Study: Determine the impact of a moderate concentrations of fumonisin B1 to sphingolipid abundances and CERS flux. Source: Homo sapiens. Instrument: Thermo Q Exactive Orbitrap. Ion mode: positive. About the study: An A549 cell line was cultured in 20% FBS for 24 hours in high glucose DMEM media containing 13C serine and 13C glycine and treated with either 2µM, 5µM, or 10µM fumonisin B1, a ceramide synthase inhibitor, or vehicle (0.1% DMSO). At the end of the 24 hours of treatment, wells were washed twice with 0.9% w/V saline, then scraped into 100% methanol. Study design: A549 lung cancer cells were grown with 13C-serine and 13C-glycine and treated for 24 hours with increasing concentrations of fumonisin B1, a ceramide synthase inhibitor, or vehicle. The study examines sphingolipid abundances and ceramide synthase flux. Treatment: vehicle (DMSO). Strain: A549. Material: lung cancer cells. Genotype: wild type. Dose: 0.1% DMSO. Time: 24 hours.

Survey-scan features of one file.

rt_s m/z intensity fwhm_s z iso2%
314 498.364 2.8e6 10 1 -
314 410.311 2.2e6 10 1 -
315 542.391 2.5e6 10 1 4
315 454.338 2.5e6 10 1 3
315 586.417 2.3e6 10 1 5
323 486.346 3.7e6 8 2 -
323 464.333 4.0e6 9 2 -
325 442.320 3.6e6 9 2 -
327 420.306 2.4e6 10 2 -
334 602.448 2.2e6 13 1 5
337 514.396 2.5e6 13 - -
337 558.422 2.3e6 12 1 5
339 449.327 2.5e6 8 2 -
339 470.369 2.7e6 13 1 3
339 427.314 2.5e6 9 2 -
343 343.296 3.0e6 6 1 2
344 748.543 3.7e6 7 1 -
344 426.343 2.9e6 14 1 2
344 382.317 2.5e6 15 1 2
346 704.516 3.1e6 9 1 7
347 660.490 2.4e6 9 1 6
349 223.064 3.3e6 7 1 11
350 297.083 2.6e6 7 1 13
350 616.464 2.3e6 9 1 6
351 572.438 2.6e6 8 1 5
352 316.194 2.1e6 6 1 -
354 528.411 3.2e6 9 1 4
355 274.274 3.2e6 6 1 1
357 484.385 2.9e6 9 1 4
360 440.359 2.9e6 9 1 3
362 396.332 2.5e6 9 1 2
366 352.306 2.1e6 9 1 2
371 330.210 6.6e6 7 1 5
377 267.172 5.8e6 6 1 -
377 399.251 5.4e6 6 1 2
380 279.159 2.2e6 10 1 -
385 331.169 2.1e6 7 1 3
387 371.327 3.0e6 5 1 2
391 344.226 6.8e6 7 1 4
394 247.227 2.4e6 5 1 -
411 358.241 2.9e6 7 1 5
415 487.356 5.3e6 5 1 4
419 517.330 2.9e6 6 1 3
420 307.334 4.5e6 6 1 1
420 445.309 2.2e6 6 1 3
425 504.335 2.6e6 5 1 4
428 502.294 4.0e6 5 1 10
430 309.349 3.0e6 6 1 2
436 311.180 2.6e6 6 1 3
439 337.156 4.8e6 6 1 3
439 315.175 8.7e7 5 1 3
440 496.340 1.1e7 5 1 3
440 332.201 3.4e6 5 1 3
448 275.258 3.2e6 5 1 1
452 522.356 3.9e6 6 1 4
465 515.388 8.8e6 5 1 5
465 537.369 5.1e6 4 1 4
470 473.341 5.0e6 5 1 3
490 524.372 4.0e7 5 1 5
490 546.354 8.9e6 5 1 5
516 543.419 1.5e7 6 1 5
517 565.401 1.1e7 4 1 5
518 329.243 2.9e6 6 1 2
520 419.237 4.3e6 5 1 5
520 441.219 3.1e6 4 1 6
520 523.354 2.5e6 4 1 4
520 501.372 5.1e6 5 1 4
564 401.342 2.1e6 5 1 3
572 391.284 1.5e8 5 1 3
572 413.266 2.3e7 5 1 3
572 798.588 1.9e7 4 1 17
572 803.544 1.4e7 4 1 15
572 429.240 2.3e6 5 1 8
581 326.342 2.4e6 5 1 -
582 312.326 2.4e7 5 1 2
589 758.287 2.5e6 7 1 -
592 523.300 3.4e6 7 1 8
594 326.342 2.3e6 5 1 -
597 1356.801 3.8e6 5 1 50
597 1373.828 3.5e6 5 1 47
597 774.281 3.1e6 15 1 -
598 1378.783 3.3e6 5 1 50
600 360.324 1.2e7 5 1 3
600 697.658 2.1e6 3 1 13
600 338.342 6.1e7 5 1 3
600 675.676 1.1e7 4 1 10
600 321.315 2.1e6 5 1 -
601 1153.722 2.2e6 5 1 46
602 884.544 5.5e6 10 - -
602 385.274 2.5e6 5 1 -
606 889.499 3.8e6 9 1 -
606 849.507 3.0e6 4 1 14
606 885.548 2.9e6 10 - -
608 725.513 4.4e6 6 1 10
608 340.357 3.3e6 5 1 3
613 540.504 6.7e6 5 1 7
613 734.500 2.1e6 5 1 9
619 623.387 3.0e6 5 1 8
622 549.488 2.2e6 10 1 -
623 775.456 2.4e6 4 2 -
